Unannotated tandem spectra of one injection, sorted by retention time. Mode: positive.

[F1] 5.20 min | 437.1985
(87.0454 0.05)
(101.0619 0.05)
(117.0860 0.06)
(215.1077 0.06)
(221.0528 0.05)
(243.1421 0.06)
(284.6841 0.07)
(348.1730 0.05)
(369.1385 0.06)
(370.1407 0.05)
(373.1368 0.11)
(374.1485 0.05)
(390.1929 0.05)
(405.1616 0.08)
(406.1707 0.06)
(407.1573 0.07)
(409.1579 0.13)
(414.1554 0.05)
(430.1541 0.06)
(433.1322 0.05)
(435.2875 0.06)
(437.1959 1.00)

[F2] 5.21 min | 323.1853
(91.0571 0.06)
(95.0869 0.14)
(110.0339 0.10)
(118.9210 0.07)
(125.9673 0.09)
(161.1338 0.09)
(203.1499 0.08)
(229.0015 0.12)
(263.1628 0.20)
(265.1555 0.11)
(265.1888 0.07)
(273.1326 0.11)
(321.2002 0.09)
(323.1827 1.00)

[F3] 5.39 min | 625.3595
(243.9424 0.03)
(245.9387 0.04)
(246.9238 0.03)
(247.9307 0.02)
(267.9424 0.02)
(269.9376 0.02)
(287.9495 0.03)
(289.9429 0.04)
(313.1820 0.02)
(331.1948 0.03)
(331.9534 0.03)
(393.9711 0.06)
(413.9780 0.03)
(415.9739 0.02)
(455.9842 0.03)
(475.9929 0.03)
(477.9882 0.04)
(540.0069 0.10)
(558.0159 0.05)
(622.0281 1.00)
(623.0308 0.28)

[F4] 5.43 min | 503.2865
(123.1174 0.08)
(131.0844 0.06)
(135.1178 0.13)
(145.0962 0.06)
(147.1101 0.08)
(187.1499 0.08)
(201.1660 0.13)
(222.9619 0.06)
(247.1664 0.11)
(297.2611 0.07)
(307.1878 0.09)
(315.0626 0.07)
(376.2355 0.07)
(427.2370 0.07)
(428.2486 0.06)
(440.1571 0.06)
(457.2598 0.06)
(458.1644 0.07)
(460.1781 0.08)
(487.2573 0.07)
(501.2912 0.10)
(503.2857 1.00)

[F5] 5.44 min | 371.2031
(91.0553 0.05)
(95.0885 0.06)
(97.1020 0.05)
(109.1027 0.04)
(163.1497 0.05)
(171.0673 0.04)
(185.0621 0.07)
(195.1404 0.04)
(217.1950 0.04)
(222.0918 0.04)
(231.0973 0.05)
(240.1756 0.05)
(258.9933 0.04)
(268.2548 0.04)
(295.1826 0.04)
(346.2173 0.05)
(347.2058 0.07)
(355.1200 0.05)
(357.1287 0.04)
(369.2189 0.05)
(369.3447 0.05)
(371.2045 1.00)

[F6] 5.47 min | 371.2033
(83.0495 0.04)
(113.0853 0.04)
(123.1210 0.08)
(133.0842 0.06)
(136.1196 0.04)
(144.0543 0.07)
(151.1151 0.04)
(185.9504 0.05)
(217.1574 0.06)
(232.9128 0.04)
(255.0675 0.04)
(261.1100 0.07)
(304.8409 0.04)
(305.2487 0.04)
(328.2093 0.07)
(346.2112 0.14)
(347.1989 0.05)
(352.2822 0.04)
(355.3210 0.07)
(368.2250 0.04)
(369.3761 0.05)
(371.2035 1.00)

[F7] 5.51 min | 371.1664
(95.0841 0.43)
(105.0719 0.42)
(121.0975 0.36)
(122.0693 0.39)
(123.1200 0.32)
(130.0839 0.35)
(133.0867 0.41)
(168.1495 0.36)
(183.1148 0.34)
(204.1695 0.31)
(239.0492 0.41)
(243.9413 0.35)
(264.9868 0.35)
(277.2177 0.31)
(286.1263 0.50)
(288.9866 0.43)
(328.1948 0.65)
(330.9395 0.45)
(346.2139 0.41)
(347.2062 1.00)
(351.1298 0.65)
(369.2759 0.46)

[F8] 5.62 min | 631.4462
(89.0610 0.05)
(133.0870 0.06)
(177.1135 0.03)
(199.1703 1.00)
(200.1736 0.12)
(613.4164 0.17)
(614.4186 0.06)
(631.4460 0.24)

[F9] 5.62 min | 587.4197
(89.0609 0.05)
(133.0872 0.05)
(177.1130 0.02)
(199.1703 1.00)
(200.1735 0.12)
(569.3899 0.14)
(570.3930 0.04)
(587.4191 0.11)

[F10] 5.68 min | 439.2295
(89.0607 0.06)
(93.0727 0.06)
(114.8913 0.06)
(117.0935 0.05)
(177.1643 0.09)
(199.1348 0.04)
(199.1690 0.85)
(210.1145 0.06)
(238.1953 0.04)
(257.1894 0.04)
(287.2181 0.04)
(317.2096 0.09)
(319.1896 0.15)
(368.0152 0.04)
(377.2274 0.10)
(378.2350 0.04)
(379.2087 0.19)
(380.2113 0.12)
(399.1322 0.05)
(437.1901 0.10)
(437.2501 0.36)
(439.2338 1.00)

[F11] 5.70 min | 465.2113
(81.0333 0.11)
(85.1013 0.11)
(107.0867 0.12)
(151.1490 0.11)
(185.0061 0.12)
(199.1700 0.99)
(200.1691 0.11)
(261.0758 0.12)
(277.0039 0.22)
(283.1463 0.12)
(397.1076 0.25)
(419.1762 0.37)
(435.1497 0.21)
(437.1887 0.35)
(438.1929 0.12)
(441.1559 0.26)
(442.1968 0.40)
(444.2195 0.13)
(458.1687 1.00)
(459.1670 0.13)
(461.1838 0.12)
(462.3570 0.13)

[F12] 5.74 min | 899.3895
(131.0863 0.16)
(133.0896 0.10)
(144.0774 0.08)
(175.1599 0.08)
(211.1467 0.15)
(255.1806 0.11)
(337.2200 0.12)
(371.1593 0.12)
(398.2451 0.09)
(592.8771 0.09)
(637.3618 0.08)
(670.8482 0.09)
(720.3229 0.12)
(773.4614 0.10)
(778.5248 0.08)
(837.4319 0.17)
(838.4044 0.08)
(839.3718 0.33)
(840.3665 0.14)
(889.5081 0.09)
(897.4025 0.48)
(899.3969 1.00)

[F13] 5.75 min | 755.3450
(129.0722 0.09)
(133.0848 0.16)
(157.1029 0.10)
(171.1187 0.09)
(183.1149 0.08)
(225.1676 0.07)
(455.2508 0.09)
(513.2734 0.08)
(516.2567 0.07)
(573.2993 0.07)
(574.3067 0.07)
(633.3199 0.16)
(634.3242 0.08)
(635.3170 0.12)
(693.3346 0.26)
(694.3477 0.10)
(695.3341 0.22)
(696.3325 0.09)
(713.3177 0.09)
(752.3681 0.08)
(753.3679 0.63)
(755.3468 1.00)

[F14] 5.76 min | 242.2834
(83.0868 0.06)
(85.0993 0.07)
(155.0248 0.06)
(167.8656 0.05)
(187.0327 0.05)
(197.1337 0.06)
(223.1942 0.08)
(242.2867 1.00)

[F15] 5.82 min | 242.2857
(83.0820 0.05)
(85.1025 0.11)
(110.1019 0.07)
(145.9801 0.05)
(149.9069 0.06)
(160.1215 0.06)
(172.0762 0.05)
(212.0724 0.05)
(240.7301 0.06)
(242.2857 1.00)

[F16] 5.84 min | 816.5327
(83.0885 0.07)
(133.0867 0.12)
(171.1397 1.00)
(172.1431 0.12)
(207.1189 0.07)
(213.8606 0.08)
(215.1280 0.68)
(253.1661 0.07)
(259.1617 0.09)
(279.2171 0.07)
(337.2572 0.07)
(363.8217 0.07)
(391.3119 0.07)
(418.1978 0.08)
(459.2831 0.16)
(683.4125 0.07)
(708.8472 0.07)
(721.5468 0.07)
(737.4953 0.14)
(759.3568 0.07)
(813.3936 0.12)
(816.5316 0.45)

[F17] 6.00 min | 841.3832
(135.1136 0.04)
(147.1209 0.05)
(223.1484 0.05)
(279.2086 0.09)
(280.2137 0.07)
(297.2173 0.05)
(339.2308 0.12)
(340.2325 0.04)
(481.2674 0.06)
(542.2908 0.13)
(601.3174 0.05)
(661.3227 0.05)
(720.3636 0.05)
(721.3438 0.13)
(779.3757 0.11)
(780.3928 0.05)
(781.3613 0.29)
(782.3749 0.09)
(837.3911 0.04)
(839.4034 0.36)
(839.5069 0.07)
(841.3885 1.00)

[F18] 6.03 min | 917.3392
(85.1086 0.04)
(133.0875 0.10)
(149.0233 0.31)
(157.1078 0.06)
(181.1008 0.07)
(183.1164 0.04)
(193.0491 0.13)
(235.1598 0.04)
(251.1799 0.05)
(385.0889 0.14)
(413.1648 0.04)
(424.3039 0.05)
(533.1126 0.05)
(577.1337 1.00)
(578.1342 0.45)
(578.3530 0.06)
(579.1376 0.11)
(663.3802 0.04)
(820.6127 0.08)
(825.5572 0.18)
(861.4606 0.04)
(914.4559 0.07)

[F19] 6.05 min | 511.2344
(133.0878 0.07)
(166.0951 0.04)
(177.1115 0.07)
(182.1042 0.04)
(188.1006 0.05)
(331.2269 0.06)
(341.3079 0.05)
(372.7005 0.05)
(378.1864 0.12)
(379.1864 0.05)
(389.2241 0.05)
(392.1638 0.05)
(393.2100 0.08)
(394.2146 0.10)
(407.2241 0.12)
(408.2363 0.04)
(438.1960 0.10)
(451.2986 0.07)
(452.2229 0.21)
(453.2209 0.09)
(483.2512 0.06)
(511.2357 1.00)

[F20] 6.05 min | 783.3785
(89.0595 0.13)
(119.0885 0.12)
(133.0868 0.13)
(171.1399 0.26)
(197.1360 0.12)
(219.1278 0.13)
(227.2023 0.12)
(483.2675 0.15)
(541.3168 0.17)
(543.2926 0.22)
(603.3060 0.16)
(663.3543 0.17)
(721.3745 0.51)
(722.3854 0.20)
(723.3666 0.21)
(724.3472 0.13)
(779.3790 0.18)
(779.5134 0.31)
(780.3768 0.20)
(780.5073 0.17)
(781.3987 0.79)
(783.3734 1.00)

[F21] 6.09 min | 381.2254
(83.0114 0.04)
(89.0617 0.04)
(101.0567 0.04)
(127.0752 0.03)
(135.1152 0.03)
(163.8793 0.03)
(178.1746 0.03)
(203.1864 0.03)
(245.1885 0.03)
(261.1869 0.09)
(317.1725 0.03)
(319.2220 0.04)
(321.1651 0.06)
(321.2027 0.17)
(321.2415 0.04)
(322.2089 0.07)
(322.2608 0.03)
(331.1512 0.03)
(341.2065 0.05)
(342.2106 0.04)
(359.2242 0.21)
(381.2276 1.00)

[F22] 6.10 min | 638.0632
(89.0593 0.54)
(124.0816 0.20)
(127.1502 0.15)
(133.0867 1.00)
(166.0903 0.37)
(177.1148 0.49)
(221.1425 0.17)
(227.1985 0.31)
(243.1522 0.35)
(297.2360 0.18)
(309.1863 0.28)
(331.2415 0.24)
(333.2296 0.21)
(355.2293 0.22)
(370.6955 0.16)
(405.7913 0.16)
(451.2201 0.34)
(588.3417 0.16)
(635.3318 0.22)
(635.4064 0.39)
(636.0659 0.35)
(636.3490 0.28)

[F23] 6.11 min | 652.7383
(85.1025 0.30)
(87.0452 0.34)
(89.0610 0.92)
(121.0673 0.30)
(133.0867 1.00)
(144.0781 0.35)
(147.0823 0.19)
(166.0913 0.33)
(175.0971 0.23)
(177.1127 0.85)
(199.1244 0.21)
(199.1666 0.27)
(221.1338 0.27)
(247.2054 0.33)
(265.1654 0.34)
(291.2341 0.25)
(407.2052 0.25)
(451.2260 0.26)
(591.3154 0.22)
(650.7481 0.90)
(651.0879 0.76)
(652.7359 0.58)

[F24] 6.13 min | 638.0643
(85.1015 0.27)
(89.0610 0.73)
(121.0645 0.17)
(133.0871 1.00)
(144.0785 0.19)
(147.0806 0.15)
(165.0942 0.15)
(166.0900 0.16)
(175.0990 0.16)
(177.1109 0.44)
(188.1039 0.17)
(221.1407 0.17)
(232.1290 0.14)
(247.2073 0.27)
(265.1637 0.14)
(291.2352 0.20)
(407.2031 0.20)
(631.0670 0.14)
(635.3993 0.17)
(636.0731 0.38)
(636.4053 0.23)
(638.0602 0.46)

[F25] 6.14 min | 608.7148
(85.1025 0.23)
(87.0448 0.22)
(89.0609 1.00)
(121.0664 0.24)
(124.0810 0.18)
(133.0867 1.00)
(144.0784 0.29)
(165.0935 0.23)
(166.0914 0.26)
(177.1134 0.78)
(210.1188 0.16)
(221.1384 0.36)
(247.2038 0.18)
(291.2326 0.29)
(407.2019 0.23)
(451.2332 0.23)
(495.2593 0.18)
(549.3071 0.17)
(601.0429 0.23)
(602.7000 0.25)
(607.0544 0.18)
(608.7089 0.54)

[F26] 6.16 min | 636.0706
(85.1023 0.30)
(87.0452 0.29)
(89.0607 0.90)
(121.0646 0.24)
(124.0823 0.19)
(133.0868 1.00)
(144.0786 0.21)
(155.1005 0.20)
(165.0896 0.15)
(177.1132 0.77)
(188.1046 0.15)
(210.1184 0.20)
(221.1422 0.19)
(227.2030 0.20)
(247.2073 0.27)
(291.2333 0.32)
(407.2072 0.20)
(451.2319 0.18)
(630.7289 0.24)
(633.3834 0.19)
(634.4279 0.21)
(636.0717 0.41)

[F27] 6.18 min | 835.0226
(85.1018 0.02)
(87.0444 0.03)
(89.0609 0.20)
(131.0712 0.02)
(133.0868 0.25)
(144.0805 0.02)
(175.1006 0.02)
(177.1123 0.13)
(199.1259 0.02)
(221.1392 0.04)
(227.2014 1.00)
(228.2049 0.17)
(247.2064 0.07)
(291.2294 0.06)
(407.2030 0.03)
(817.5470 0.03)
(824.0333 0.02)
(832.5436 0.19)
(833.0469 0.19)
(835.0224 0.35)

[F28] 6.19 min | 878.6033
(89.0608 0.10)
(133.0867 0.14)
(177.1126 0.05)
(227.2015 1.00)
(228.2052 0.15)
(861.5832 0.03)
(876.5698 0.06)
(877.0737 0.06)
(878.6032 0.51)

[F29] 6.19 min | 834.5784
(89.0610 0.08)
(133.0871 0.10)
(177.1127 0.05)
(227.2016 1.00)
(228.2047 0.16)
(817.5526 0.03)
(832.5458 0.04)
(833.0478 0.04)
(834.5778 0.43)

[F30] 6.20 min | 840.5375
(89.0606 0.02)
(133.0875 0.02)
(227.2021 0.05)
(228.2045 0.04)
(229.2071 0.01)
(639.3552 0.02)
(836.5881 0.03)
(837.5004 0.08)
(837.5811 0.02)
(838.0037 0.06)
(838.5055 0.05)
(839.0092 0.01)
(840.5379 1.00)

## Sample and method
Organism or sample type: Homo sapiens
MS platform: maXis impact HD
This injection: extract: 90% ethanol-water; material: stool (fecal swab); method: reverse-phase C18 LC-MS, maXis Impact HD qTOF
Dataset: American Gut Phase 1 - Metabolomics
